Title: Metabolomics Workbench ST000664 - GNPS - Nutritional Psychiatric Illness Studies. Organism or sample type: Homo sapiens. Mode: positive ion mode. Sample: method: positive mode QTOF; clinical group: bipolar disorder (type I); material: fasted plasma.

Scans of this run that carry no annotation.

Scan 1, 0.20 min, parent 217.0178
# big peaks, above 33% of base peak
98.9698, 158.0020
# mid-size peaks, 8-33%
157.0086
# small peaks, below 8%
54.9847, 97.9873, 111.0373, 116.9788, 128.0535, 155.0617, 173.0698, 175.9727, 176.0126

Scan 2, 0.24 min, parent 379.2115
# big peaks, above 33% of base peak
149.0143, 214.9408
# mid-size peaks, 8-33%
172.9321, 256.9496, 256.9853, 258.9369, 274.9909
# small peaks, below 8%
71.0811, 101.0549, 154.9230, 196.9308, 216.9368, 232.9517, 256.8641, 257.9521, 261.1255, 274.9590, 276.9371, 276.9598, 279.0826, 280.0761, 296.9345, 318.9544, 318.9857, 337.0020

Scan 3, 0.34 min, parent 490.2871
# big peaks, above 33% of base peak
314.1549, 473.2341
# mid-size peaks, 8-33%
103.0329, 133.0785, 229.0735, 455.2156
# small peaks, below 8%
87.0380, 89.0540, 112.0673, 147.0560, 163.0911, 177.1027, 191.0745, 191.0827, 197.0516, 201.0802, 207.1111, 235.1052, 251.1392, 309.1743, 323.1498, 326.1020, 367.1736, 393.2997, 415.2208, 427.2313, 472.1529, 481.2661

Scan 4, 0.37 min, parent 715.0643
# big peaks, above 33% of base peak
338.0501, 340.0469, 342.0445, 393.0507, 395.0476, 446.0529, 448.0500, 499.0583, 501.0539, 503.0518
# mid-size peaks, 8-33%
179.0414, 283.0522, 285.0467, 287.0442, 289.0414, 336.0516, 391.0548, 444.0552, 450.0474, 554.0577, 556.0601, 607.0600, 609.0517, 662.0606, 715.0583
# small peaks, below 8%
177.0443, 232.0435, 497.0489

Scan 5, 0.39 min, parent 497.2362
# big peaks, above 33% of base peak
497.2353
# mid-size peaks, 8-33%
136.9397, 316.9210
# small peaks, below 8%
202.9714, 218.9426, 234.9178, 300.9445, 332.8960, 332.9556, 398.9247, 414.9003

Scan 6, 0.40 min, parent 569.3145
# big peaks, above 33% of base peak
276.8992, 292.8777, 294.8825, 323.0239, 405.0259, 407.1296, 471.1803, 509.0883
# mid-size peaks, 8-33%
112.8956, 114.8931, 136.9383, 166.9510, 208.0184, 218.9363, 234.9047, 249.0506, 286.9859, 306.9078, 323.0089, 339.0833, 365.1035, 365.1230, 405.0614, 470.9403, 486.8718, 487.0136, 525.2477, 551.2035

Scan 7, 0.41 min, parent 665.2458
# big peaks, above 33% of base peak
665.2446
# mid-size peaks, 8-33%
136.9389, 218.9433, 233.0907, 234.9184, 292.8698, 300.9432, 302.9442, 315.0981, 315.1351, 443.1448, 466.9545, 482.9301, 484.9339, 500.9088, 511.1876, 529.2131, 566.9359, 567.2228, 587.2045, 604.9584, 605.2493, 629.2646, 647.2378
# small peaks, below 8%
220.9471, 318.9137, 333.1153, 425.1414

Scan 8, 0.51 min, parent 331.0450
# big peaks, above 33% of base peak
287.0508, 331.0422
# mid-size peaks, 8-33%
181.0641, 207.0481, 225.0540, 243.0710, 251.0335, 269.0456, 270.9511, 278.2130, 296.2270
# small peaks, below 8%
56.9717, 91.0556, 106.0058, 124.0102, 125.1041, 139.0184, 149.0272, 206.0842, 212.0602, 241.0477, 249.0441, 271.0556, 271.1509, 277.2176, 285.0436, 295.2181, 313.2165

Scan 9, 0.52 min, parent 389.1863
# big peaks, above 33% of base peak
105.0703, 195.0354, 389.1870
# mid-size peaks, 8-33%
106.0734, 116.9681, 371.0516
# small peaks, below 8%
59.0620, 104.0575, 107.0805, 119.0626, 121.0680, 134.9769, 147.0659, 152.9911, 209.0865, 269.1108, 269.1200, 302.9806, 331.0465, 371.1776, 371.2551, 372.2484, 372.3240

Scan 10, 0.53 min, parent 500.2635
# big peaks, above 33% of base peak
387.1788, 483.3525, 500.2628
# mid-size peaks, 8-33%
59.0523, 105.0698, 117.0916, 121.0648, 175.1327, 233.1746, 267.1201, 291.2165, 447.3488, 465.3596
# small peaks, below 8%
114.0925, 147.0690, 157.1184, 251.1056, 251.1865, 277.2248, 281.1006, 349.2586, 369.1691, 387.3203, 401.3420, 411.3210, 419.3480, 429.3278, 447.3039

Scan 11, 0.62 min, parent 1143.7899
# big peaks, above 33% of base peak
376.2596, 393.2866, 768.5394
# mid-size peaks, 8-33%
751.5128, 1143.7927

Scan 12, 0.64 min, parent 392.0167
# big peaks, above 33% of base peak
150.0267, 271.9389, 320.8960, 332.0639, 375.2427, 375.2657
# mid-size peaks, 8-33%
85.0286, 119.0805, 129.0755, 144.0989, 149.0182, 188.0054, 189.1600, 208.0475, 212.1029, 271.1250, 308.1889, 332.0420, 374.2864, 376.2599
# small peaks, below 8%
331.0399, 333.2004

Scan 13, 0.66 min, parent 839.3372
# big peaks, above 33% of base peak
453.1698
# mid-size peaks, 8-33%
425.1349, 839.3450
# small peaks, below 8%
398.2404, 463.3304, 464.3315

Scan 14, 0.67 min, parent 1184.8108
# big peaks, above 33% of base peak
434.3120, 809.5626
# mid-size peaks, 8-33%
1184.8123

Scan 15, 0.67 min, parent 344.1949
# big peaks, above 33% of base peak
59.0621, 286.1448, 327.0803
# mid-size peaks, 8-33%
85.0296, 201.0538, 215.0316, 285.2065
# small peaks, below 8%
98.9868, 115.0581, 133.0816, 135.0435, 143.0479, 152.0601, 168.0542, 171.0425, 174.9938, 183.1702, 233.0301, 240.2276, 241.2409, 250.9988, 251.0368, 291.2307, 309.2065, 309.2425, 326.9977, 327.0120, 327.2029

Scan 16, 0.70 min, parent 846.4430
# big peaks, above 33% of base peak
415.2115, 432.2367
# mid-size peaks, 8-33%
119.0852, 846.4411
# small peaks, below 8%
135.0807, 281.1377

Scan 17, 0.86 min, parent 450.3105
# big peaks, above 33% of base peak
450.3047
# mid-size peaks, 8-33%
59.0630, 394.0916, 409.1753, 433.1473, 433.3240
# small peaks, below 8%
147.1211, 155.0704, 195.0371, 315.2773, 337.0236, 338.0299, 387.8916, 390.3401, 390.9775, 391.1666, 392.2515, 393.0806, 397.3080, 405.1372, 414.3296, 415.2853, 415.3108, 419.3535, 432.3031, 432.3522, 433.2140, 433.2994

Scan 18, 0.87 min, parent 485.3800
# big peaks, above 33% of base peak
404.3651, 414.3435, 432.3474, 432.3626, 450.3620, 467.3749, 468.3810
# mid-size peaks, 8-33%
290.2695, 291.2520, 291.2744, 390.3443, 396.3371, 396.3473, 403.3601, 413.3457, 431.3471, 436.8008, 449.3670, 467.3524, 468.3437
# small peaks, below 8%
59.0644, 179.1188, 299.2489, 425.1188, 425.2818, 428.2995, 468.3578, 483.7818

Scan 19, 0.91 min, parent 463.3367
# big peaks, above 33% of base peak
59.0626, 376.2577, 463.3325
# mid-size peaks, 8-33%
195.0377, 381.3001, 399.3265, 403.1785, 409.3097, 418.3008, 427.3276, 445.3069, 445.3359, 446.1225
# small peaks, below 8%
88.0762, 195.0490, 269.2048, 314.0079, 341.0215, 349.2321, 363.3372, 403.1320, 403.2354, 417.3300, 417.3502, 461.7300

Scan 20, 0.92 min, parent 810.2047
# big peaks, above 33% of base peak
616.1760, 810.2042

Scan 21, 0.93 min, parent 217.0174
# big peaks, above 33% of base peak
217.0182
# mid-size peaks, 8-33%
98.9755, 158.0166, 202.1247
# small peaks, below 8%
54.9896, 55.0562, 91.0519, 98.9852, 129.0726, 155.0781, 157.0180, 157.0308, 173.0838, 174.0871, 174.0973

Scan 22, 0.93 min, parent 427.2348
# big peaks, above 33% of base peak
59.0625, 427.2372
# mid-size peaks, 8-33%
409.3358
# small peaks, below 8%
151.0323, 195.0362, 233.1054, 262.8914, 311.2366, 324.3247, 336.1585, 363.3223, 367.1781, 367.3120, 373.3210, 383.2232, 391.3123, 391.3310, 410.2129

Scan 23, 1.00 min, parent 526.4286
# big peaks, above 33% of base peak
526.4272
# mid-size peaks, 8-33%
249.1853, 327.2032, 453.1661, 491.3704, 509.3826
# small peaks, below 8%
59.0623, 89.0617, 133.0861, 177.1128, 207.1764, 221.1367, 267.1976, 283.1696, 337.2733, 365.1448, 379.0810, 383.1594, 396.0952, 409.3409, 427.3616, 437.3244, 445.3710, 452.1683, 455.3478, 468.3077, 473.3514, 473.3693

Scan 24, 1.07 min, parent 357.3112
# big peaks, above 33% of base peak
59.0621, 357.3137
# mid-size peaks, 8-33%
340.1836, 340.3554
# small peaks, below 8%
176.9504, 227.0534, 259.2119

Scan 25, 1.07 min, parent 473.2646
# big peaks, above 33% of base peak
473.2700
# mid-size peaks, 8-33%
59.0632, 133.0850, 195.0388, 279.0872, 392.3427, 402.3424, 403.2502
# small peaks, below 8%
69.0368, 116.9652, 127.1456, 237.0979, 413.2178, 438.3153

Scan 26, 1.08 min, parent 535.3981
# big peaks, above 33% of base peak
535.3998
# mid-size peaks, 8-33%
256.9611, 414.9538, 474.9651, 499.3831, 500.3844, 517.3857, 518.4106
# small peaks, below 8%
195.0356, 273.1788, 277.2234, 338.0368, 475.2266

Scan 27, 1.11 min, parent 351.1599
# big peaks, above 33% of base peak
193.0632, 277.0851
# mid-size peaks, 8-33%
221.0947, 232.9835, 233.0588, 233.0956, 259.0725, 351.1614
# small peaks, below 8%
133.0288, 231.0762, 231.0927, 249.0930, 293.0052, 334.2833

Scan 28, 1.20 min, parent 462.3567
# big peaks, above 33% of base peak
427.3256, 445.3271, 462.3549
# mid-size peaks, 8-33%
161.1261, 163.1448, 205.1557, 221.1572, 223.1715, 375.2393, 391.2950, 409.3034, 429.0861
# small peaks, below 8%
79.0588, 121.0999, 135.0815, 135.1162, 153.0872, 173.1008, 187.1441, 195.0327, 196.0383, 269.2271, 273.1771, 291.2197, 331.2666, 385.3122, 429.1149, 445.3539

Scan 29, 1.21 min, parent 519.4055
# big peaks, above 33% of base peak
184.0718, 519.4131
# mid-size peaks, 8-33%
185.0744, 483.3737, 501.3095, 501.3456, 501.3902
# small peaks, below 8%
104.1065, 104.1170, 107.0843, 145.0995, 195.0353, 217.0158, 389.3328, 393.0852, 422.3705, 459.1787, 460.2369, 483.3918, 501.4231

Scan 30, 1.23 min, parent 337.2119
# big peaks, above 33% of base peak
59.0632
# mid-size peaks, 8-33%
279.0936, 337.2110
# small peaks, below 8%
201.0464, 216.9469

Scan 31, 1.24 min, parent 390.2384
# big peaks, above 33% of base peak
306.1791, 390.2380
# mid-size peaks, 8-33%
116.9670, 195.0361, 196.0385, 372.0598
# small peaks, below 8%
57.0717, 134.9788, 139.0455, 222.1279, 223.1056, 265.2523, 295.1884, 307.1786, 329.9623, 355.0859, 355.2175, 355.2755, 355.2878, 355.3052, 373.2208, 373.2948, 373.3101

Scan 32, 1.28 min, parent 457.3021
# big peaks, above 33% of base peak
59.0617, 396.9873, 457.2974
# mid-size peaks, 8-33%
374.9358, 403.3581
# small peaks, below 8%
55.0559, 161.0931, 311.1243, 314.9778, 314.9924, 337.1978, 337.2161, 397.2390, 422.3394, 439.3532, 440.3389

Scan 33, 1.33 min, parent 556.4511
# big peaks, above 33% of base peak
521.4190, 539.4268, 556.4448
# mid-size peaks, 8-33%
371.2292, 503.4079
# small peaks, below 8%
133.0848, 163.1496, 184.0715, 223.1695, 249.1850, 279.2257, 281.2488, 299.2572, 317.2718, 343.2614, 361.2787, 363.2753, 375.2760, 375.3607, 379.2838, 389.3201, 391.3578, 405.3705, 407.3138, 411.3126, 467.3896, 485.3862, 485.4052

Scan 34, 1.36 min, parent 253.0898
# big peaks, above 33% of base peak
59.0629, 116.9681, 195.0363
# small peaks, below 8%
88.9380, 114.9527, 134.9784, 152.9878, 253.0919

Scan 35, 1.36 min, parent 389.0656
# big peaks, above 33% of base peak
195.0355
# mid-size peaks, 8-33%
116.9679, 371.0533
# small peaks, below 8%
134.9784, 329.0013, 389.0634

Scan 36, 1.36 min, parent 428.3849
# big peaks, above 33% of base peak
59.0624, 428.3874
# mid-size peaks, 8-33%
120.0864, 166.0907, 184.0728, 325.3201, 325.3316
# small peaks, below 8%
109.1035, 393.2499

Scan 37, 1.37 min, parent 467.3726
# big peaks, above 33% of base peak
413.3468, 467.3695
# mid-size peaks, 8-33%
315.2700, 317.2566, 321.2536, 395.3343, 403.3645, 414.3229, 431.3587, 432.3317, 449.3487, 449.3665, 449.3930
# small peaks, below 8%
57.0710, 59.0632, 93.0708, 145.1005, 279.2406, 319.2230, 355.2518, 389.3302, 413.3603, 414.3039, 431.3853

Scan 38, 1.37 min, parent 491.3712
# big peaks, above 33% of base peak
491.3697
# mid-size peaks, 8-33%
473.3547
# small peaks, below 8%
59.0646, 113.0586, 123.1157, 149.0939, 195.0345, 233.1534, 375.3338, 377.2804, 379.1853, 387.2472, 387.2708, 392.2542, 431.2375, 431.2578, 433.1210, 435.2362, 449.2649, 473.3753

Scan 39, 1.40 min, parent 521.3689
# big peaks, above 33% of base peak
184.0738, 503.3323
# mid-size peaks, 8-33%
104.1082, 185.0769
# small peaks, below 8%
86.0974, 105.1114, 125.0001, 258.1113, 338.2779, 444.2577, 519.6741

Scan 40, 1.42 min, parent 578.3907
# big peaks, above 33% of base peak
520.3392
# mid-size peaks, 8-33%
184.0733, 578.3928
# small peaks, below 8%
104.1075, 451.1656, 502.3294, 561.2737

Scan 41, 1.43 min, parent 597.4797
# big peaks, above 33% of base peak
597.4847
# mid-size peaks, 8-33%
59.0627, 580.1763
# small peaks, below 8%
117.0181, 184.0705, 253.0920, 270.1817, 360.0797, 403.1953, 459.3235, 459.3477, 482.3236, 513.1346, 517.3666, 523.1111, 523.1434, 524.0914, 524.1198, 537.3485, 539.4592, 542.3165, 544.3891, 561.4744, 579.3735, 579.4669, 579.5026, 580.1474

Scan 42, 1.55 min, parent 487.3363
# big peaks, above 33% of base peak
416.3591, 434.3701, 470.3911, 487.3422
# mid-size peaks, 8-33%
245.1521, 291.2302, 292.2397, 368.3593, 406.3700, 427.0029, 452.3854
# small peaks, below 8%
85.0269, 168.1405, 195.0314, 263.1680, 321.2376, 321.2527, 332.3376, 350.3475, 382.3769, 392.3598, 398.3485, 405.3735, 410.3673, 415.0178, 445.0267, 452.4048, 469.3827

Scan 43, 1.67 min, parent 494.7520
# big peaks, above 33% of base peak
183.0425, 184.0784, 435.1778, 476.3886, 477.1833, 477.2095
# mid-size peaks, 8-33%
117.0091, 165.0287, 205.9789, 228.9951, 392.9964, 435.1617, 435.1970

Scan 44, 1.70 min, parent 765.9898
# big peaks, above 33% of base peak
518.3210
# mid-size peaks, 8-33%
459.2480, 765.9848
# small peaks, below 8%
104.1081, 519.3256, 534.3045

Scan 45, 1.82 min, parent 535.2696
# big peaks, above 33% of base peak
535.2718
# mid-size peaks, 8-33%
59.0625
# small peaks, below 8%
104.1085, 116.9645, 161.1323, 162.1268, 162.9443, 184.0726, 221.1555, 222.1619, 229.0051, 255.1574, 256.9642, 293.1821, 363.1823, 414.9531, 435.1689, 475.2256, 475.3146, 476.2320, 477.2093, 477.2288, 479.2590, 499.3869, 500.3941, 517.3766, 518.2810, 518.3868

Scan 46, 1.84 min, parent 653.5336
# big peaks, above 33% of base peak
653.5432
# mid-size peaks, 8-33%
59.0627, 515.3908
# small peaks, below 8%
184.0730, 195.0374, 217.0260, 274.1891, 349.2136, 459.2484, 459.3176, 459.3445, 496.3431, 533.3506, 533.3734, 593.2281, 593.2608, 594.3089, 595.3807, 617.3665, 635.3912, 636.3967, 651.4526

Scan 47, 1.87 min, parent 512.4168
# big peaks, above 33% of base peak
184.0732, 477.3960, 495.4010, 512.4135
# mid-size peaks, 8-33%
133.0861, 185.0764, 186.0782, 327.2006, 431.3842, 441.3720, 459.3856, 494.3555
# small peaks, below 8%
89.0613, 177.1118, 211.1635, 221.1407, 319.2630, 325.3085, 329.2855, 333.2818, 335.2604, 357.2828, 383.1850, 393.3651, 417.3646, 423.3602, 452.1753, 459.3646

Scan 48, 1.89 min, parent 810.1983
# big peaks, above 33% of base peak
616.1772, 810.2065
# mid-size peaks, 8-33%
616.4647
# small peaks, below 8%
615.4497

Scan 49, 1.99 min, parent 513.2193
# big peaks, above 33% of base peak
457.1508, 513.2208
# mid-size peaks, 8-33%
232.9828, 319.1970
# small peaks, below 8%
148.8905, 250.9908, 393.1754, 478.4003, 495.3516, 496.4130

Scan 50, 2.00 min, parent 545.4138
# big peaks, above 33% of base peak
486.2658, 545.4153
# small peaks, below 8%
86.0973, 104.1079, 146.9788, 339.3003, 340.2943, 484.7341, 485.1987, 485.2593, 485.2686, 485.3049, 489.1815, 527.4111

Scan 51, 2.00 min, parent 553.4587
# big peaks, above 33% of base peak
536.4031, 553.4549
# mid-size peaks, 8-33%
59.0623, 493.3194, 499.4438
# small peaks, below 8%
59.0719, 195.0354, 490.4012, 493.1868, 497.0873, 500.3857, 515.3116, 517.4203
